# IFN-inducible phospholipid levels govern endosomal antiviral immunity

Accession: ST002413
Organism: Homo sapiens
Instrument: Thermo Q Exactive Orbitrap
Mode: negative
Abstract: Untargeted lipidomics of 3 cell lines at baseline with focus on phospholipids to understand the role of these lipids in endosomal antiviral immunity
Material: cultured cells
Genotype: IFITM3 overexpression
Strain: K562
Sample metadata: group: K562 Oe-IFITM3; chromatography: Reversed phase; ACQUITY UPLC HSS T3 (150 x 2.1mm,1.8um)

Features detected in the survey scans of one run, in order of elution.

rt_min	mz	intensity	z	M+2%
15.42	341.857	4.9e3	-	-
15.42	246.865	4.9e3	-	-
15.42	352.958	4.7e3	-	-
15.42	336.880	4.0e3	-	-
15.45	214.847	3.2e4	-	-
15.45	192.883	3.2e4	-	-
15.45	248.974	2.7e4	-	-
15.45	233.895	2.6e4	-	-
15.45	259.820	2.3e4	-	-
15.45	354.063	1.8e4	-	-
15.45	282.919	1.6e4	-	-
15.45	232.894	1.5e4	-	-
15.45	190.883	1.5e4	-	-
15.45	267.863	1.4e4	-	-
15.45	235.895	1.4e4	-	-
15.45	212.846	1.3e4	-	-
15.45	386.948	1.2e4	-	-
15.45	258.819	1.2e4	-	-
15.45	205.878	1.2e4	-	-
15.45	264.822	1.2e4	-	-
15.45	213.847	1.1e4	-	-
15.45	384.948	1.0e4	-	-
15.45	211.846	1.0e4	-	-
15.45	314.908	9.4e3	-	-
15.45	410.989	7.0e3	-	-
15.45	294.810	6.9e3	-	-
15.45	292.809	6.1e3	-	-
15.45	311.910	5.2e3	-	-
15.45	264.843	5.1e3	-	-
15.45	172.098	4.2e3	-	-
15.47	274.858	2.7e4	-	-
15.47	188.888	2.6e4	-	-
15.47	234.893	2.6e4	-	-
15.47	155.887	2.5e4	-	-
15.47	426.024	2.3e4	-	-
15.47	186.888	2.1e4	-	-
15.47	230.896	2.0e4	-	-
15.47	238.897	1.4e4	-	-
15.47	221.879	1.4e4	-	-
15.47	350.947	1.1e4	-	-
15.47	402.997	8.3e3	-	-
15.47	276.868	7.7e3	-	-
15.47	482.963	7.4e3	-	-
15.47	354.959	6.8e3	-	-
15.47	442.019	6.7e3	-	-
15.47	150.889	5.0e3	-	-
15.49	364.962	2.7e4	-	-
15.49	220.878	2.7e4	-	-
15.49	505.991	2.7e4	-	-
15.49	219.879	2.5e4	-	-
15.49	192.890	2.1e4	-	-
15.49	189.889	2.1e4	-	-
15.49	216.880	2.1e4	-	-
15.49	268.943	2.0e4	-	-
15.49	196.895	1.9e4	-	-
15.49	174.947	1.7e4	-	-
15.49	224.881	1.6e4	-	-
15.49	157.885	1.6e4	-	-
15.49	446.966	1.4e4	-	-
15.49	218.878	1.3e4	-	-
15.49	176.936	1.0e4	-	-
15.49	611.147	9.5e3	-	-
15.49	382.948	6.7e3	-	-
15.49	426.860	6.0e3	-	-
15.49	385.949	6.0e3	-	-
15.49	344.902	5.6e3	-	-
15.49	318.878	5.6e3	-	-
15.49	195.880	4.8e3	-	-
15.49	241.862	4.2e3	-	-
15.49	278.933	4.0e3	-	-
15.49	667.067	3.8e3	-	-
15.49	227.208	3.7e3	-	-
15.52	164.957	2.0e4	-	-
15.52	342.897	1.8e4	-	-
15.52	221.025	1.7e4	-	-
15.52	298.933	1.6e4	-	-
15.52	360.972	1.5e4	-	-
15.52	336.889	1.2e4	-	-
15.52	191.020	1.2e4	-	-
15.52	286.935	1.0e4	-	-
15.52	380.936	1.0e4	-	-
15.52	383.949	9.1e3	-	-
15.52	456.849	7.2e3	-	-
15.52	184.986	7.1e3	-	-
15.52	440.874	7.0e3	-	-
15.52	328.881	6.5e3	-	-
15.52	528.969	6.3e3	-	-
15.52	311.170	4.9e3	-	-
15.52	462.940	4.8e3	-	-
15.54	260.893	2.1e4	-	-
15.54	179.014	1.0e4	-	-
15.54	166.975	9.8e3	-	-
15.54	346.057	9.8e3	-	-
15.54	194.947	8.3e3	-	-
15.54	284.917	6.3e3	-	-
15.54	167.020	6.0e3	-	-
15.54	268.237	4.7e3	-	-
15.55	347.041	1.7e4	-	-
15.55	232.062	5.4e3	-	-
15.55	302.904	5.1e3	-	-
15.56	216.929	1.9e4	-	-
15.56	260.977	1.8e4	-	-
15.56	200.955	1.2e4	-	-
15.56	198.918	1.1e4	-	-
15.56	380.950	7.1e3	-	-
15.56	388.951	6.2e3	-	-
15.56	380.853	5.7e3	-	-
15.56	500.813	5.4e3	-	-
15.56	338.837	4.3e3	-	-
15.57	358.871	1.3e4	-	-
15.57	227.042	1.1e4	-	-
15.57	320.915	7.4e3	-	-
15.57	255.248	4.6e3	-	-
15.57	484.839	4.4e3	-	-
15.57	1165.992	4.1e3	-	-
15.57	325.313	4.1e3	-	-
15.57	228.169	3.8e3	-	-
15.59	424.901	1.1e4	-	-
15.59	468.948	5.5e3	-	-
15.59	360.819	3.7e3	-	-
15.60	256.201	4.7e3	-	-
15.60	265.218	4.1e3	-	-
15.60	256.230	3.7e3	-	-
15.61	506.904	6.8e3	-	-
15.61	195.103	4.1e3	-	-
15.63	255.220	5.4e3	-	-
15.63	1380.997	4.2e3	-	-
15.64	236.888	5.5e3	-	-
15.64	1480.991	4.2e3	-	-
15.64	238.877	3.8e3	-	-
15.66	260.884	4.2e3	-	-
15.68	150.067	1.3e4	-	-
15.68	432.950	8.0e3	-	-
15.68	402.918	5.1e3	-	-
15.69	207.114	4.4e3	-	-
15.69	216.014	3.8e3	-	-
15.70	311.170	1.3e4	-	-
15.70	242.185	3.9e3	-	-
15.71	426.859	4.6e3	-	-
15.72	150.067	1.3e4	-	-
15.72	165.055	4.3e3	-	-
15.73	159.978	4.7e3	-	-
15.74	302.918	4.3e3	-	-
15.74	240.948	3.7e3	-	-
15.75	225.114	4.0e3	-	-
15.76	167.107	4.7e3	-	-
15.76	202.099	3.7e3	-	-
15.78	1165.991	4.3e3	-	-
15.79	154.062	4.4e3	-	-
15.79	208.109	4.0e3	-	-
15.79	295.265	3.9e3	-	-
15.80	150.067	1.5e4	-	-
15.81	152.035	4.1e3	-	-
15.82	246.961	4.6e3	-	-
15.82	331.001	4.2e3	-	-
15.82	240.948	3.9e3	-	-
15.85	345.871	4.3e3	-	-
15.85	478.831	3.8e3	-	-
15.86	293.250	3.8e3	-	-
15.87	270.089	5.5e3	-	-
15.87	271.193	4.2e3	-	-
15.88	286.975	7.3e3	-	-
15.88	310.936	4.5e3	-	-
15.89	150.067	1.8e4	-	-
15.89	285.934	7.2e3	-	-
15.89	255.161	4.1e3	-	-
15.90	274.888	4.0e3	-	-
15.90	205.007	3.9e3	-	-
15.92	255.074	1.5e4	-	-
15.92	193.087	4.1e3	-	-
15.92	166.993	3.7e3	-	-
15.92	268.237	3.7e3	-	-
15.94	158.893	2.7e4	-	-
15.94	302.904	4.1e3	-	-
15.94	302.918	3.8e3	-	-
15.95	150.067	1.4e4	-	-
15.96	243.954	6.6e3	-	-
15.96	340.918	4.7e3	-	-
15.97	311.170	4.9e3	-	-
16.00	242.185	4.3e3	-	-
16.00	215.094	4.1e3	-	-
16.01	150.067	1.9e4	-	-
16.01	164.083	1.6e4	-	-
16.01	239.913	4.0e3	-	-
16.02	367.937	5.6e3	-	-
16.02	180.078	3.8e3	-	-
16.03	181.947	1.1e4	-	-
16.03	152.082	3.9e3	-	-
16.04	301.907	4.6e3	-	-
16.04	192.078	3.9e3	-	-
16.04	170.118	3.8e3	-	-
16.05	197.130	4.7e3	-	-
16.06	1281.002	3.9e3	-	-
16.07	204.971	9.3e3	-	-
16.08	269.177	3.9e3	-	-
16.11	462.940	4.1e3	-	-
16.11	258.914	7.2e3	-	-
16.11	285.208	4.2e3	-	-
16.11	195.139	4.0e3	-	-
16.12	368.978	3.8e3	-	-
16.14	304.941	7.5e3	-	-
16.15	240.948	4.4e3	-	-
16.16	150.067	1.8e4	-	-
16.16	241.120	4.1e3	-	-
16.18	1281.004	4.8e3	-	-
16.19	255.248	4.6e3	-	-
16.19	249.150	4.3e3	-	-
16.21	210.067	4.9e3	-	-
16.21	202.026	3.7e3	-	-
16.27	185.093	3.8e3	-	-
16.27	168.114	3.7e3	-	-
16.28	325.186	4.1e3	-	-
16.29	205.160	4.1e3	-	-
16.29	274.888	4.0e3	-	-
16.31	150.067	1.6e4	-	-
16.32	528.969	4.4e3	-	-
16.33	211.146	3.7e3	-	-
16.35	165.055	4.1e3	-	-
16.35	163.062	3.7e3	-	-
16.36	611.147	4.4e3	-	-
16.36	257.213	4.1e3	-	-
16.38	269.152	6.8e3	-	-
16.38	251.115	4.3e3	-	-
16.38	331.001	4.3e3	-	-
16.38	179.094	4.2e3	-	-
16.38	171.077	4.1e3	-	-
16.38	248.141	4.0e3	-	-
16.38	210.125	3.8e3	-	-
16.39	150.067	2.0e4	-	-
16.39	164.083	1.8e4	-	-
16.39	236.105	4.2e3	-	-
16.39	231.126	5.3e3	-	-
16.39	165.103	4.0e3	-	-
16.40	250.146	3.7e3	-	-
16.41	219.008	3.8e3	-	-
16.44	152.071	4.3e3	-	-
16.46	271.193	4.0e3	-	-
16.47	611.147	3.8e3	-	-
16.48	386.945	4.1e3	-	-
16.50	221.082	4.1e3	-	-
16.51	150.067	1.7e4	-	-
16.51	164.083	1.5e4	-	-
16.51	1380.997	4.7e3	-	-
16.51	241.120	4.6e3	-	-
16.54	160.892	2.0e4	-	-
16.56	522.952	4.2e3	-	-
16.56	181.857	3.8e3	-	-
16.56	150.067	1.8e4	-	-
16.57	237.150	3.7e3	-	-
16.58	285.208	4.1e3	-	-
16.60	295.265	3.9e3	-	-
16.63	232.966	4.2e3	-	-
16.64	160.976	4.7e3	-	-
16.64	325.186	4.4e3	-	-
16.64	168.078	3.7e3	-	-
16.68	376.918	6.1e3	-	-
16.68	170.118	4.1e3	-	-
16.68	469.031	4.3e3	-	-
16.68	220.110	3.9e3	-	-
16.70	191.057	3.8e3	-	-
16.77	209.005	4.2e3	-	-
16.80	160.976	6.2e3	-	-
16.81	255.248	4.3e3	-	-
16.83	480.987	4.9e3	-	-
16.86	150.067	1.6e4	-	-
16.92	221.105	4.0e3	-	-
